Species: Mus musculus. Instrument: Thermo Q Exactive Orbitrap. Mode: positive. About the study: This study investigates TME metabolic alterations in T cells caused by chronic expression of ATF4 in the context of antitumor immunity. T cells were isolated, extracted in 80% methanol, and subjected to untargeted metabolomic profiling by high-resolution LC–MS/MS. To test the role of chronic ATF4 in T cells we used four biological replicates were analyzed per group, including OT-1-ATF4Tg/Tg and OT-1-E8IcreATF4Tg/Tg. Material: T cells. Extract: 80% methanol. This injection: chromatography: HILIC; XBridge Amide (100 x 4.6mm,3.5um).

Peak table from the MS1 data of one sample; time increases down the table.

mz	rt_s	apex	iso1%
437.1933	187	5.4e5	-
635.3653	187	4.5e5	-
526.3615	187	3.1e5	62
546.4006	187	2.5e5	-
207.1128	187	2.1e5	-
407.2651	187	1.6e5	-
326.1629	187	1.5e5	-
230.1751	187	1.2e5	-
258.1699	187	1.2e5	-
321.2419	187	5.8e4	-
343.1891	189	5.2e5	-
163.1117	189	3.5e5	-
512.4155	189	3.1e5	-
577.3707	189	3.0e5	-
533.3450	189	2.7e5	-
556.4405	189	2.4e5	-
274.0838	189	2.2e5	-
611.3536	189	2.1e5	-
345.1867	189	1.6e5	-
285.0942	189	1.1e5	-
67.0292	189	7.3e4	-
121.0648	191	4.1e5	-
426.3187	191	4.1e5	-
518.2743	191	3.6e5	-
699.4061	191	2.8e5	32
600.4675	191	2.5e5	-
132.1065	191	2.5e5	-
504.2591	191	2.3e5	-
800.3864	191	2.3e5	-
354.2633	191	1.8e5	-
259.1764	191	1.7e5	-
174.1319	191	1.6e5	-
212.1028	191	1.6e5	-
244.1542	191	1.6e5	-
242.1498	191	1.3e5	-
248.1645	191	1.0e5	-
84.0574	191	8.3e4	-
302.1961	191	7.6e4	-
141.0658	191	7.1e4	-
299.2582	191	7.0e4	-
342.1807	191	6.5e4	-
505.3136	191	6.2e4	-
256.1544	191	5.8e4	-
66.0340	191	5.8e4	-
149.0710	191	4.8e4	-
716.3292	192	4.2e5	-
722.5034	192	2.7e5	-
689.4341	192	1.8e5	-
506.2751	192	1.0e5	-
318.1909	192	8.7e4	-
304.2117	192	7.1e4	-
91.0583	192	6.5e4	-
228.1957	194	5.4e5	-
766.5235	194	2.5e5	-
351.2395	194	2.1e5	-
787.4550	194	1.6e5	-
233.1172	194	1.3e5	-
307.1901	194	1.2e5	-
536.2491	194	1.1e5	-
332.2068	194	9.7e4	-
353.2191	194	9.3e4	-
262.1649	194	8.0e4	-
505.2432	194	7.1e4	-
195.1228	194	6.9e4	-
274.2015	194	6.1e4	-
225.1233	194	5.9e4	-
251.1641	194	4.4e4	-
418.1857	195	4.4e5	-
274.1648	195	2.7e5	-
214.1801	195	2.0e5	-
432.2960	195	2.0e5	-
396.2253	195	1.9e5	-
448.2325	195	1.7e5	31
279.0932	195	1.7e5	-
288.1805	195	8.1e4	-
269.1748	195	7.0e4	-
152.0541	195	7.0e4	-
140.0817	195	5.8e4	-
385.1638	195	5.5e4	-
346.2223	195	5.2e4	-
192.1018	195	5.1e4	-
231.1339	197	4.6e5	-
320.2066	197	1.5e5	-
369.2896	197	1.2e5	-
585.2692	197	9.5e4	-
213.1485	197	6.4e4	-
378.2492	197	6.2e4	-
245.1283	197	6.0e4	-
173.0921	197	4.7e4	-
125.0903	197	4.7e4	-
441.1306	199	5.1e5	23
102.0914	199	8.2e4	-
457.3274	199	6.6e4	-
118.0816	199	6.6e4	-
286.1645	199	4.7e4	-
699.4045	201	2.3e5	-
522.2696	201	1.5e5	-
85.0841	201	4.9e4	-
151.1229	201	4.7e4	-
346.2585	201	4.6e4	-
